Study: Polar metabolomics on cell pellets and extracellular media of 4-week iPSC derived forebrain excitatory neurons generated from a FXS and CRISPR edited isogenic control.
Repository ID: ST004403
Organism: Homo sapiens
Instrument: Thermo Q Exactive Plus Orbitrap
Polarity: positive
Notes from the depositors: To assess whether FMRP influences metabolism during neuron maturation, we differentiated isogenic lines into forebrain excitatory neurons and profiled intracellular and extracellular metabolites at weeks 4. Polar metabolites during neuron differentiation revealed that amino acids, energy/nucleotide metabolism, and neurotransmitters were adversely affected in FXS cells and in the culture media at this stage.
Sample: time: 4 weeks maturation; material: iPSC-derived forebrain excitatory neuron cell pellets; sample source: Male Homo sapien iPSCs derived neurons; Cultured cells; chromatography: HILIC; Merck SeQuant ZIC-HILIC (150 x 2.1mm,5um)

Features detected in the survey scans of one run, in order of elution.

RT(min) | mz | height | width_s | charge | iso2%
0.66 | 337.296 | 5.8e4 | 45 | - | -
0.66 | 213.233 | 5.7e4 | 33 | - | -
0.70 | 158.118 | 2.3e5 | 55 | - | -
0.70 | 129.055 | 5.2e4 | 74 | - | -
0.70 | 167.107 | 3.4e4 | 15 | - | -
0.73 | 100.113 | 7.9e5 | 28 | - | -
0.73 | 197.104 | 3.4e4 | 15 | - | -
0.73 | 193.097 | 2.8e4 | 6 | - | -
0.75 | 226.123 | 3.5e4 | 15 | - | -
0.75 | 165.066 | 3.4e4 | 19 | - | -
0.75 | 201.160 | 3.0e4 | 7 | - | -
0.78 | 156.113 | 3.6e4 | 10 | - | -
0.78 | 256.263 | 3.6e4 | 29 | - | -
0.78 | 252.159 | 3.4e4 | 41 | - | -
0.78 | 242.284 | 3.1e4 | 16 | - | -
0.78 | 151.112 | 2.8e4 | 10 | - | -
0.80 | 105.034 | 4.3e4 | 12 | - | -
0.80 | 105.070 | 4.0e4 | 33 | - | -
0.80 | 205.086 | 3.9e4 | 51 | - | -
0.80 | 196.133 | 3.5e4 | 28 | - | -
0.80 | 130.050 | 3.3e4 | 15 | - | -
0.80 | 208.108 | 3.2e4 | 10 | - | -
0.80 | 98.985 | 3.2e4 | 13 | - | -
0.80 | 170.129 | 3.1e4 | 29 | - | -
0.80 | 297.242 | 3.0e4 | 28 | - | -
0.80 | 192.113 | 2.9e4 | 32 | - | -
0.80 | 107.071 | 2.9e4 | 12 | - | -
0.82 | 133.101 | 3.7e4 | 36 | - | -
0.82 | 233.079 | 2.9e4 | 12 | - | -
0.87 | 76.040 | 3.0e4 | 10 | - | -
0.90 | 173.129 | 3.9e4 | 54 | - | -
0.90 | 209.165 | 3.3e4 | 12 | - | -
0.90 | 611.185 | 2.8e4 | 16 | - | -
0.90 | 200.165 | 2.3e4 | 7 | - | -
0.90 | 161.111 | 2.3e4 | 10 | - | -
0.92 | 214.253 | 3.3e4 | 14 | - | -
0.92 | 207.018 | 2.9e4 | 23 | - | -
0.97 | 229.236 | 2.5e4 | 13 | - | -
0.99 | 173.165 | 4.1e4 | 52 | - | -
1.02 | 246.134 | 2.5e4 | 12 | - | -
1.04 | 211.144 | 2.8e4 | 16 | - | -
1.04 | 97.992 | 2.5e4 | 10 | - | -
1.04 | 151.062 | 2.5e4 | 20 | - | -
1.07 | 822.753 | 2.9e4 | 12 | - | -
1.09 | 94.046 | 3.3e4 | 14 | - | -
1.11 | 237.196 | 8.5e5 | 81 | 1 | -
1.11 | 238.180 | 3.4e4 | 9 | - | -
1.11 | 340.315 | 3.0e4 | 16 | - | -
1.11 | 252.025 | 2.8e4 | 6 | - | -
1.11 | 551.632 | 2.7e4 | 16 | - | -
1.11 | 140.959 | 2.6e4 | 12 | - | -
1.11 | 685.203 | 2.4e4 | 16 | - | -
1.11 | 256.059 | 2.4e4 | 16 | - | -
1.14 | 199.217 | 1.6e5 | 33 | - | -
1.14 | 210.149 | 3.4e4 | 13 | - | -
1.14 | 222.149 | 3.0e4 | 13 | - | -
1.19 | 244.933 | 3.4e4 | 9 | - | -
1.21 | 105.034 | 3.2e4 | 25 | - | -
1.24 | 198.149 | 1.9e5 | 52 | - | -
1.24 | 182.191 | 1.0e5 | 49 | - | -
1.24 | 210.197 | 5.7e4 | 84 | - | -
1.24 | 171.138 | 5.0e4 | 36 | - | -
1.24 | 177.102 | 3.0e4 | 14 | - | -
1.24 | 211.169 | 3.0e4 | 10 | - | -
1.26 | 162.066 | 3.6e4 | 33 | - | -
1.26 | 153.091 | 3.2e4 | 29 | - | -
1.26 | 184.097 | 2.9e4 | 10 | - | -
1.28 | 95.061 | 4.7e5 | 27 | - | -
1.28 | 339.312 | 1.4e5 | 62 | - | -
1.28 | 196.133 | 4.4e4 | 32 | - | -
1.28 | 186.088 | 4.0e4 | 36 | - | -
1.28 | 182.129 | 3.6e4 | 22 | - | -
1.31 | 772.271 | 3.1e4 | 6 | - | -
1.31 | 233.079 | 2.9e4 | 12 | - | -
1.33 | 296.052 | 4.6e4 | 65 | - | -
1.33 | 180.077 | 4.5e4 | 39 | - | -
1.33 | 240.181 | 4.4e4 | 65 | - | -
1.33 | 156.042 | 3.9e4 | 12 | - | -
1.33 | 133.063 | 3.8e4 | 17 | - | -
1.33 | 100.087 | 3.6e4 | 9 | - | -
1.33 | 254.175 | 3.5e4 | 30 | - | -
1.33 | 232.170 | 3.5e4 | 59 | - | -
1.33 | 94.046 | 3.1e4 | 14 | - | -
1.33 | 376.306 | 3.0e4 | 16 | - | -
1.33 | 150.128 | 2.9e4 | 13 | - | -
1.36 | 133.105 | 3.4e4 | 64 | - | -
1.36 | 214.217 | 3.0e4 | 14 | - | -
1.36 | 106.066 | 2.9e4 | 13 | - | -
1.38 | 286.310 | 4.5e4 | 65 | - | -
1.38 | 209.154 | 4.0e4 | 65 | - | -
1.38 | 261.110 | 3.8e4 | 26 | - | -
1.38 | 306.072 | 3.5e4 | 25 | - | -
1.38 | 201.160 | 3.1e4 | 19 | - | -
1.40 | 208.133 | 3.6e4 | 23 | - | -
1.40 | 438.379 | 3.3e4 | 13 | - | -
1.43 | 95.025 | 3.5e4 | 59 | - | -
1.43 | 160.087 | 3.3e4 | 19 | - | -
1.43 | 136.112 | 3.3e4 | 33 | - | -
1.43 | 206.154 | 2.5e4 | 14 | - | -
1.45 | 223.169 | 4.4e4 | 56 | - | -
